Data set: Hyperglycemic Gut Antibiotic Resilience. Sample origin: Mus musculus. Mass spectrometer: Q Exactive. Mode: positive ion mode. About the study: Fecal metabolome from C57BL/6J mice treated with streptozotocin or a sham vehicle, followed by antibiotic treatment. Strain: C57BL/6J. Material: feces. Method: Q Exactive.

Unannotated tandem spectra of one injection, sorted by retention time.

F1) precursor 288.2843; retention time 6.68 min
| 57.069 | 9 |
| 70.064 | 11 |
| 71.084 | 4 |
| 85.099 | 2 |
| 88.074 | 17 |
| 102.089 | 3 |
| 106.084 | 14 |
| 270.273 | 5 |
| 288.284 | 100 |

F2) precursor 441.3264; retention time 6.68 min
| 67.053 | 51 |
| 70.064 | 57 |
| 72.079 | 100 |
| 81.068 | 69 |
| 91.052 | 55 |
| 93.068 | 66 |
| 95.084 | 72 |
| 105.068 | 69 |
| 107.083 | 63 |
| 114.100 | 53 |
| 119.083 | 74 |
| 133.099 | 56 |
| 145.098 | 52 |
| 423.316 | 62 |

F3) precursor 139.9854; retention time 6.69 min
| 57.934 | 27 |
| 63.025 | 5 |
| 70.064 | 4 |
| 82.038 | 5 |
| 91.036 | 6 |
| 98.058 | 5 |
| 98.982 | 86 |
| 116.970 | 100 |

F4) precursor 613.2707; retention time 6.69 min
| 126.019 | 74 |
| 145.098 | 13 |
| 157.098 | 12 |
| 199.144 | 15 |
| 208.060 | 13 |
| 209.128 | 27 |
| 213.159 | 13 |
| 227.139 | 17 |
| 319.235 | 22 |
| 337.246 | 35 |
| 462.258 | 100 |
| 480.268 | 56 |
| 498.278 | 43 |
| 516.288 | 13 |

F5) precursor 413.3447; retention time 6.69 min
| 67.053 | 11 |
| 69.069 | 10 |
| 79.053 | 10 |
| 81.068 | 7 |
| 84.079 | 10 |
| 86.095 | 100 |
| 91.053 | 11 |
| 93.068 | 11 |
| 95.084 | 6 |
| 105.068 | 7 |
| 107.083 | 4 |
| 119.084 | 5 |
| 131.083 | 5 |
| 413.344 | 72 |

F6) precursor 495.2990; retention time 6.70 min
| 55.053 | 6 |
| 57.033 | 10 |
| 67.053 | 10 |
| 69.069 | 7 |
| 81.068 | 13 |
| 83.084 | 6 |
| 95.084 | 13 |
| 97.099 | 5 |
| 98.982 | 100 |
| 109.099 | 7 |
| 155.007 | 80 |
| 173.018 | 21 |
| 229.043 | 18 |
| 341.298 | 6 |

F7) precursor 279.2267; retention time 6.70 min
| 67.053 | 20 |
| 69.069 | 5 |
| 79.053 | 5 |
| 81.068 | 24 |
| 93.068 | 7 |
| 95.084 | 21 |
| 109.099 | 10 |
| 121.099 | 5 |
| 123.114 | 5 |
| 173.048 | 14 |
| 201.042 | 50 |
| 219.053 | 100 |
| 261.216 | 5 |
| 279.226 | 17 |

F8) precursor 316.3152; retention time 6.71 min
| 57.069 | 11 |
| 67.053 | 1 |
| 70.064 | 12 |
| 71.084 | 6 |
| 81.068 | 2 |
| 82.072 | 1 |
| 85.100 | 2 |
| 88.074 | 19 |
| 95.084 | 1 |
| 102.089 | 2 |
| 106.084 | 16 |
| 280.228 | 1 |
| 298.304 | 5 |
| 316.315 | 100 |

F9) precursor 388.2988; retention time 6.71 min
| 56.049 | 13 |
| 58.064 | 38 |
| 62.059 | 20 |
| 67.053 | 17 |
| 79.053 | 15 |
| 81.068 | 19 |
| 86.058 | 80 |
| 88.074 | 16 |
| 91.053 | 16 |
| 95.084 | 14 |
| 105.068 | 21 |
| 132.063 | 79 |
| 370.289 | 21 |
| 388.297 | 100 |

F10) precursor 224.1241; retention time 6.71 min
| 58.064 | 16 |
| 60.080 | 9 |
| 79.053 | 23 |
| 91.053 | 20 |
| 93.068 | 70 |
| 95.047 | 5 |
| 113.961 | 5 |
| 119.047 | 7 |
| 121.062 | 22 |
| 165.051 | 44 |
| 224.124 | 100 |

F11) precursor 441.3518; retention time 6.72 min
| 67.053 | 15 |
| 70.064 | 19 |
| 72.079 | 36 |
| 81.068 | 18 |
| 93.068 | 17 |
| 95.084 | 17 |
| 98.982 | 15 |
| 105.068 | 17 |
| 107.083 | 18 |
| 114.100 | 17 |
| 119.083 | 19 |
| 155.008 | 19 |
| 423.316 | 16 |
| 441.350 | 100 |

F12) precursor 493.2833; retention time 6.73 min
| 55.053 | 19 |
| 57.033 | 14 |
| 67.053 | 22 |
| 69.069 | 26 |
| 81.068 | 27 |
| 83.084 | 15 |
| 93.068 | 14 |
| 95.084 | 26 |
| 98.982 | 100 |
| 121.099 | 16 |
| 135.114 | 13 |
| 155.007 | 78 |
| 173.018 | 13 |
| 339.282 | 64 |

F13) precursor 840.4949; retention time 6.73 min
| 69.032 | 16 |
| 81.032 | 12 |
| 85.027 | 100 |
| 97.027 | 46 |
| 109.026 | 65 |
| 115.037 | 13 |
| 127.036 | 58 |
| 145.047 | 11 |
| 157.046 | 11 |
| 169.046 | 6 |
| 175.057 | 71 |
| 187.056 | 10 |
| 205.067 | 80 |
| 770.510 | 6 |

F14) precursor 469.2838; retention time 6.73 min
| 55.053 | 10 |
| 57.033 | 15 |
| 57.069 | 11 |
| 69.069 | 13 |
| 81.068 | 9 |
| 83.084 | 10 |
| 86.095 | 20 |
| 95.083 | 9 |
| 97.099 | 8 |
| 98.982 | 100 |
| 155.007 | 94 |
| 173.018 | 16 |
| 184.069 | 7 |
| 229.042 | 21 |

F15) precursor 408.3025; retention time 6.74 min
| 81.068 | 13 |
| 93.068 | 10 |
| 95.084 | 15 |
| 105.068 | 11 |
| 107.083 | 11 |
| 121.099 | 10 |
| 133.099 | 13 |
| 145.098 | 10 |
| 147.114 | 13 |
| 159.114 | 14 |
| 337.246 | 39 |
| 355.256 | 100 |
| 373.266 | 50 |
| 408.300 | 17 |

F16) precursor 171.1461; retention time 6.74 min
| 55.053 | 21 |
| 72.043 | 100 |
| 83.084 | 31 |
| 89.069 | 89 |
| 171.146 | 85 |

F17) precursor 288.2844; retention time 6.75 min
| 57.069 | 9 |
| 70.064 | 12 |
| 71.084 | 3 |
| 85.099 | 2 |
| 88.074 | 18 |
| 92.915 | 1 |
| 102.089 | 4 |
| 106.084 | 15 |
| 113.050 | 1 |
| 181.903 | 1 |
| 227.196 | 1 |
| 267.862 | 1 |
| 270.273 | 4 |
| 288.284 | 100 |

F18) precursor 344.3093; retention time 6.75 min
| 55.053 | 8 |
| 62.059 | 10 |
| 67.053 | 9 |
| 69.069 | 9 |
| 74.059 | 11 |
| 79.053 | 11 |
| 81.068 | 9 |
| 91.052 | 15 |
| 93.068 | 13 |
| 105.068 | 11 |
| 117.067 | 8 |
| 131.083 | 9 |
| 284.289 | 100 |
| 344.309 | 67 |

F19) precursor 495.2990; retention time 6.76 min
| 55.053 | 6 |
| 57.033 | 10 |
| 67.053 | 10 |
| 69.068 | 8 |
| 81.068 | 13 |
| 83.084 | 5 |
| 95.084 | 12 |
| 98.982 | 100 |
| 109.099 | 6 |
| 155.007 | 78 |
| 165.088 | 5 |
| 173.018 | 19 |
| 229.043 | 15 |
| 341.299 | 6 |

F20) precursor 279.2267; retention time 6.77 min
| 67.053 | 13 |
| 69.069 | 5 |
| 81.068 | 17 |
| 93.068 | 6 |
| 95.084 | 13 |
| 109.099 | 6 |
| 121.099 | 4 |
| 171.032 | 4 |
| 173.048 | 12 |
| 201.042 | 48 |
| 219.053 | 100 |
| 279.226 | 12 |

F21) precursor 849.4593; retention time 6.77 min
| 86.095 | 59 |
| 91.052 | 22 |
| 112.110 | 16 |
| 116.068 | 31 |
| 120.078 | 18 |
| 130.062 | 14 |
| 141.136 | 19 |
| 174.088 | 18 |
| 243.144 | 38 |
| 259.175 | 28 |
| 271.139 | 27 |
| 287.170 | 100 |
| 315.164 | 32 |
| 480.239 | 80 |

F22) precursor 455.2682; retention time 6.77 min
| 55.053 | 8 |
| 57.033 | 14 |
| 57.069 | 8 |
| 69.069 | 13 |
| 81.068 | 5 |
| 83.084 | 10 |
| 95.084 | 6 |
| 97.099 | 7 |
| 98.982 | 93 |
| 111.115 | 6 |
| 155.007 | 100 |
| 165.088 | 8 |
| 173.017 | 12 |
| 229.043 | 18 |

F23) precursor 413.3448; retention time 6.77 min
| 55.053 | 7 |
| 67.053 | 12 |
| 69.069 | 13 |
| 79.053 | 11 |
| 81.068 | 12 |
| 84.079 | 8 |
| 86.095 | 100 |
| 91.052 | 13 |
| 93.068 | 10 |
| 95.084 | 6 |
| 105.068 | 6 |
| 107.084 | 7 |
| 131.083 | 6 |
| 413.344 | 65 |

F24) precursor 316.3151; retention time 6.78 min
| 55.053 | 1 |
| 57.069 | 11 |
| 69.068 | 1 |
| 70.064 | 11 |
| 71.084 | 6 |
| 81.068 | 2 |
| 85.099 | 3 |
| 88.074 | 17 |
| 95.084 | 2 |
| 102.090 | 3 |
| 106.084 | 16 |
| 280.230 | 1 |
| 298.304 | 4 |
| 316.315 | 100 |

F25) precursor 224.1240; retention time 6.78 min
| 58.064 | 16 |
| 60.080 | 10 |
| 79.053 | 26 |
| 91.052 | 23 |
| 93.068 | 78 |
| 95.047 | 8 |
| 105.043 | 4 |
| 113.961 | 6 |
| 119.047 | 8 |
| 121.062 | 27 |
| 159.966 | 4 |
| 165.051 | 39 |
| 200.968 | 3 |
| 224.124 | 100 |

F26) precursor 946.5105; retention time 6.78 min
| 70.064 | 27 |
| 86.095 | 53 |
| 91.052 | 19 |
| 116.068 | 66 |
| 120.078 | 42 |
| 174.088 | 20 |
| 243.144 | 49 |
| 259.175 | 22 |
| 263.134 | 24 |
| 271.139 | 32 |
| 287.170 | 100 |
| 315.164 | 31 |
| 462.229 | 27 |
| 577.291 | 20 |

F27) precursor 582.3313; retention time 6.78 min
| 146.057 | 100 |
| 174.052 | 25 |
| 192.062 | 60 |
| 355.256 | 19 |

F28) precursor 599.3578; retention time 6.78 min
| 146.057 | 100 |
| 162.052 | 4 |
| 174.052 | 25 |
| 192.062 | 75 |
| 355.255 | 22 |

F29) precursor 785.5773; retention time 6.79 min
| 81.068 | 11 |
| 93.068 | 8 |
| 95.084 | 11 |
| 105.068 | 6 |
| 107.083 | 9 |
| 109.099 | 8 |
| 121.099 | 8 |
| 133.099 | 8 |
| 135.114 | 8 |
| 147.114 | 8 |
| 149.130 | 6 |
| 215.175 | 7 |
| 339.262 | 13 |
| 357.271 | 100 |

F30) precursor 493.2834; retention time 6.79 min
| 55.053 | 18 |
| 57.033 | 12 |
| 67.053 | 25 |
| 69.069 | 25 |
| 81.068 | 28 |
| 83.084 | 20 |
| 93.068 | 12 |
| 95.084 | 28 |
| 98.982 | 100 |
| 121.099 | 13 |
| 155.007 | 80 |
| 173.018 | 17 |
| 339.282 | 51 |
| 475.270 | 11 |

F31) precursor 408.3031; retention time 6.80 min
| 81.068 | 18 |
| 95.059 | 11 |
| 105.068 | 13 |
| 110.069 | 8 |
| 119.083 | 9 |
| 133.099 | 11 |
| 145.098 | 10 |
| 147.114 | 8 |
| 159.113 | 8 |
| 334.323 | 8 |
| 337.246 | 29 |
| 355.256 | 100 |
| 373.267 | 49 |
| 408.301 | 12 |

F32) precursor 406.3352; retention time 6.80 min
| 83.059 | 7 |
| 95.059 | 51 |
| 107.058 | 4 |
| 109.074 | 4 |
| 121.062 | 9 |
| 122.069 | 6 |
| 122.082 | 8 |
| 135.089 | 4 |
| 168.074 | 5 |
| 331.305 | 4 |
| 333.319 | 40 |
| 360.330 | 44 |
| 362.346 | 7 |
| 406.335 | 100 |

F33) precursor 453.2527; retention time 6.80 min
| 55.054 | 16 |
| 57.033 | 9 |
| 57.069 | 10 |
| 67.053 | 16 |
| 69.069 | 17 |
| 81.068 | 25 |
| 83.084 | 11 |
| 95.084 | 20 |
| 98.982 | 100 |
| 100.074 | 10 |
| 155.007 | 57 |
| 173.018 | 18 |
| 299.252 | 12 |
| 355.277 | 15 |

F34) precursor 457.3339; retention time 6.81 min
| 67.053 | 4 |
| 79.053 | 4 |
| 84.079 | 100 |
| 91.052 | 5 |
| 130.084 | 11 |
| 147.110 | 4 |
| 457.333 | 13 |

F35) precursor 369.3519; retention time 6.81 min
| 55.053 | 4 |
| 57.069 | 11 |
| 71.084 | 8 |
| 72.079 | 34 |
| 81.068 | 4 |
| 85.099 | 5 |
| 95.084 | 4 |
| 97.074 | 7 |
| 114.100 | 27 |
| 115.084 | 4 |
| 309.320 | 11 |
| 310.304 | 30 |
| 352.325 | 9 |
| 369.351 | 100 |

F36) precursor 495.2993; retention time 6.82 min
| 55.053 | 6 |
| 57.033 | 9 |
| 67.053 | 8 |
| 69.069 | 7 |
| 81.068 | 14 |
| 83.084 | 7 |
| 95.084 | 14 |
| 97.099 | 4 |
| 98.982 | 100 |
| 109.099 | 6 |
| 155.007 | 85 |
| 173.018 | 20 |
| 229.043 | 16 |
| 341.299 | 5 |

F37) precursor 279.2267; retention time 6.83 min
| 67.053 | 14 |
| 81.068 | 15 |
| 93.068 | 4 |
| 95.084 | 16 |
| 109.099 | 7 |
| 173.048 | 11 |
| 201.042 | 51 |
| 219.053 | 100 |
| 279.226 | 13 |

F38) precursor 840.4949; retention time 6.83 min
| 53.038 | 16 |
| 69.032 | 24 |
| 81.032 | 36 |
| 85.027 | 25 |
| 97.027 | 32 |
| 99.042 | 12 |
| 109.026 | 100 |
| 127.037 | 85 |
| 169.046 | 28 |
| 175.057 | 7 |
| 187.056 | 44 |
| 229.066 | 12 |
| 247.076 | 52 |
| 409.337 | 7 |

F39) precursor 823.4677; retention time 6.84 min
| 53.038 | 15 |
| 69.032 | 25 |
| 81.032 | 35 |
| 85.027 | 14 |
| 97.027 | 32 |
| 99.042 | 12 |
| 103.037 | 9 |
| 109.026 | 100 |
| 127.037 | 89 |
| 169.046 | 24 |
| 187.056 | 46 |
| 229.066 | 11 |
| 247.076 | 38 |
| 409.336 | 7 |

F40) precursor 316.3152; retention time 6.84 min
| 57.069 | 13 |
| 67.053 | 1 |
| 69.068 | 1 |
| 70.064 | 14 |
| 71.084 | 6 |
| 81.068 | 2 |
| 85.099 | 2 |
| 88.074 | 21 |
| 95.084 | 1 |
| 102.089 | 3 |
| 106.084 | 17 |
| 280.230 | 1 |
| 298.304 | 4 |
| 316.315 | 100 |

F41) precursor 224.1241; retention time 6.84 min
| 58.064 | 15 |
| 60.080 | 7 |
| 79.053 | 24 |
| 91.052 | 16 |
| 93.068 | 70 |
| 95.047 | 8 |
| 103.052 | 3 |
| 105.043 | 4 |
| 113.962 | 7 |
| 119.047 | 7 |
| 121.062 | 24 |
| 159.966 | 3 |
| 165.051 | 40 |
| 224.124 | 100 |

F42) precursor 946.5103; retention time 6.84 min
| 70.064 | 26 |
| 86.095 | 44 |
| 91.053 | 20 |
| 116.068 | 79 |
| 120.079 | 43 |
| 174.088 | 23 |
| 243.144 | 42 |
| 259.176 | 28 |
| 263.133 | 32 |
| 271.139 | 26 |
| 287.170 | 100 |
| 315.164 | 31 |
| 412.215 | 21 |
| 462.230 | 24 |

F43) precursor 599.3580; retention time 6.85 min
| 119.083 | 4 |
| 146.057 | 100 |
| 162.051 | 4 |
| 174.052 | 25 |
| 192.062 | 79 |
| 355.256 | 27 |

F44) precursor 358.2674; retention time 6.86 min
| 58.028 | 40 |
| 67.053 | 36 |
| 79.053 | 70 |
| 81.068 | 46 |
| 91.052 | 100 |
| 93.068 | 62 |
| 105.068 | 66 |
| 107.084 | 28 |
| 117.068 | 36 |
| 119.083 | 36 |
| 131.083 | 55 |
| 143.083 | 29 |
| 145.098 | 31 |
| 171.113 | 25 |

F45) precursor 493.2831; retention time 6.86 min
| 55.053 | 15 |
| 57.033 | 11 |
| 67.053 | 25 |
| 69.069 | 22 |
| 81.068 | 26 |
| 83.084 | 14 |
| 93.068 | 12 |
| 95.084 | 28 |
| 98.982 | 100 |
| 121.099 | 17 |
| 135.114 | 13 |
| 155.007 | 86 |
| 173.018 | 15 |
| 339.282 | 53 |

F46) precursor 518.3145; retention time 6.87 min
| 60.080 | 18 |
| 71.072 | 5 |
| 86.095 | 55 |
| 98.982 | 4 |
| 104.105 | 99 |
| 124.997 | 28 |
| 184.070 | 100 |
| 500.302 | 8 |
| 518.314 | 33 |

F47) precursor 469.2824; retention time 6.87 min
| 57.033 | 14 |
| 57.069 | 9 |
| 69.069 | 9 |
| 70.064 | 29 |
| 81.068 | 9 |
| 86.095 | 11 |
| 95.084 | 9 |
| 97.099 | 9 |
| 98.982 | 100 |
| 104.105 | 18 |
| 155.007 | 98 |
| 173.018 | 16 |
| 184.069 | 17 |
| 229.042 | 15 |

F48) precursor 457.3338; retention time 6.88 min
| 67.053 | 4 |
| 84.079 | 100 |
| 91.052 | 4 |
| 98.982 | 4 |
| 130.084 | 11 |
| 457.331 | 12 |

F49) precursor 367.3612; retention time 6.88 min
| 69.069 | 12 |
| 86.095 | 100 |
| 103.121 | 5 |
| 350.335 | 6 |
| 367.361 | 71 |

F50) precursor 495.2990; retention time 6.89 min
| 55.054 | 6 |
| 57.033 | 9 |
| 67.053 | 10 |
| 69.069 | 7 |
| 81.068 | 14 |
| 83.084 | 6 |
| 95.084 | 14 |
| 97.099 | 5 |
| 98.982 | 100 |
| 109.099 | 6 |
| 155.007 | 88 |
| 173.018 | 21 |
| 229.043 | 18 |
| 341.298 | 5 |

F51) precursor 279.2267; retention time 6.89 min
| 67.053 | 12 |
| 81.068 | 17 |
| 95.047 | 4 |
| 95.084 | 13 |
| 109.099 | 6 |
| 173.048 | 16 |
| 201.042 | 53 |
| 219.053 | 100 |
| 279.226 | 11 |

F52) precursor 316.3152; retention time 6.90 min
| 57.069 | 14 |
| 67.053 | 2 |
| 70.064 | 13 |
| 71.084 | 7 |
| 81.068 | 3 |
| 82.072 | 1 |
| 85.100 | 3 |
| 88.074 | 19 |
| 95.084 | 2 |
| 102.089 | 4 |
| 106.084 | 18 |
| 280.230 | 3 |
| 298.304 | 5 |
| 316.315 | 100 |

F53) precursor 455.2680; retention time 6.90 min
| 55.053 | 8 |
| 57.033 | 14 |
| 57.069 | 8 |
| 69.069 | 12 |
| 70.064 | 5 |
| 71.084 | 4 |
| 81.068 | 6 |
| 83.084 | 7 |
| 95.084 | 6 |
| 97.099 | 8 |
| 98.982 | 98 |
| 155.007 | 100 |
| 173.018 | 17 |
| 229.043 | 19 |

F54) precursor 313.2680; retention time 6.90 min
| 55.053 | 31 |
| 57.033 | 18 |
| 57.069 | 56 |
| 67.053 | 27 |
| 69.069 | 49 |
| 71.084 | 32 |
| 81.068 | 49 |
| 83.084 | 31 |
| 85.099 | 16 |
| 93.068 | 14 |
| 95.084 | 53 |
| 97.099 | 37 |
| 109.099 | 24 |
| 313.267 | 100 |

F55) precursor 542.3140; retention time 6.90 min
| 60.080 | 14 |
| 67.053 | 7 |
| 69.069 | 6 |
| 70.064 | 7 |
| 84.079 | 10 |
| 86.095 | 60 |
| 91.053 | 8 |
| 95.084 | 6 |
| 98.982 | 10 |
| 104.105 | 100 |
| 124.997 | 26 |
| 155.008 | 6 |
| 184.070 | 99 |
| 542.312 | 34 |

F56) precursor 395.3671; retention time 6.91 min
| 55.053 | 6 |
| 67.053 | 4 |
| 69.069 | 9 |
| 72.079 | 31 |
| 81.068 | 5 |
| 83.084 | 5 |
| 95.084 | 5 |
| 97.074 | 7 |
| 114.100 | 28 |
| 115.084 | 5 |
| 335.335 | 10 |
| 336.319 | 20 |
| 378.339 | 8 |
| 395.366 | 100 |

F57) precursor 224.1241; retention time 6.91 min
| 58.064 | 15 |
| 60.080 | 9 |
| 79.053 | 26 |
| 91.052 | 21 |
| 93.068 | 79 |
| 95.047 | 6 |
| 103.052 | 3 |
| 113.961 | 8 |
| 119.047 | 9 |
| 121.062 | 28 |
| 141.956 | 5 |
| 159.966 | 4 |
| 165.051 | 42 |
| 224.124 | 100 |

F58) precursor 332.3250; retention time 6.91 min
| 58.064 | 39 |
| 91.052 | 100 |
| 240.264 | 29 |
| 245.104 | 7 |
| 288.145 | 6 |
| 332.325 | 94 |

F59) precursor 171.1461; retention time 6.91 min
| 55.053 | 21 |
| 72.043 | 100 |
| 83.084 | 29 |
| 89.069 | 71 |
| 171.146 | 76 |

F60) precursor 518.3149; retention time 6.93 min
| 60.080 | 17 |
| 69.069 | 5 |
| 71.071 | 6 |
| 81.068 | 7 |
| 86.095 | 53 |
| 93.068 | 6 |
| 104.105 | 100 |
| 124.997 | 24 |
| 184.070 | 99 |
| 500.305 | 7 |
| 518.313 | 29 |
